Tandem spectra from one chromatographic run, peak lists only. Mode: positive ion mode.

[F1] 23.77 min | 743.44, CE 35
strong: 255.11; 272.18; 320.18; 337.12; 436.17; 454.30; 699.54; 725.54; 726.60
weak: 713.57

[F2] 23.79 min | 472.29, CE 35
strong: 158.08; 175.10; 212.09; 254.45; 255.20; 272.16; 442.42; 454.39
weak: 140.05; 455.30

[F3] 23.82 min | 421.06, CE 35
strong: 209.99; 404.00
weak: 403.01

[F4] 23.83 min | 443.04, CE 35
strong: 199.94; 265.00; 266.00; 323.04; 336.04; 425.63; 426.25
weak: 156.09; 232.01

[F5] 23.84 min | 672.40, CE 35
strong: 255.10; 272.17; 628.47; 654.50; 655.46
weak: 270.28; 472.45; 593.49; 637.47; 642.53

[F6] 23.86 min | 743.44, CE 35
strong: 255.13; 272.14; 320.10; 337.09; 436.19; 454.28; 699.47; 725.54; 726.50
weak: 713.65

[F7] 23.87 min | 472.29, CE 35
strong: 175.08; 212.12; 255.04; 272.18; 442.41; 454.41
weak: 140.08; 158.16; 280.19; 455.33

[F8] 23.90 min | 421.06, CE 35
strong: 210.04; 404.06
weak: 403.06

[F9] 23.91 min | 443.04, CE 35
strong: 200.01; 265.01; 266.03; 323.06; 336.15; 426.08
weak: 156.11; 232.07; 425.27

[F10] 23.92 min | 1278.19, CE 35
strong: 704.26; 873.77; 1018.64; 1050.51; 1129.81; 1208.52; 1242.31; 1243.10; 1247.64; 1259.76

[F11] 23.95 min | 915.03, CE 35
strong: 459.11; 494.14; 495.06; 513.49; 765.43; 879.11; 894.10; 895.96; 897.03; 897.95

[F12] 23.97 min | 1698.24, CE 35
strong: 514.52; 1269.78; 1285.88; 1570.46; 1655.91; 1663.48; 1680.90

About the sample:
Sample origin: Homo sapiens
Instrument: Thermo LTQ XL
Study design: In-gel proteomic characterization of pooled exercise-induced sweat to deepen coverage of the sweat protein content. Pooled sweat was separated on two SDS-PAGE gels with different loading (peptide-based vs protein-based), and gel slices were analysed.
Sample: fraction: gel slice I; material: sweat; treatment: exercise on treadmill; method: gel loaded with 2ug_Protein; chromatography: Reversed phase; Easy-Spray PepMap 50µm x 150µm, 100Å, 2µm
Project: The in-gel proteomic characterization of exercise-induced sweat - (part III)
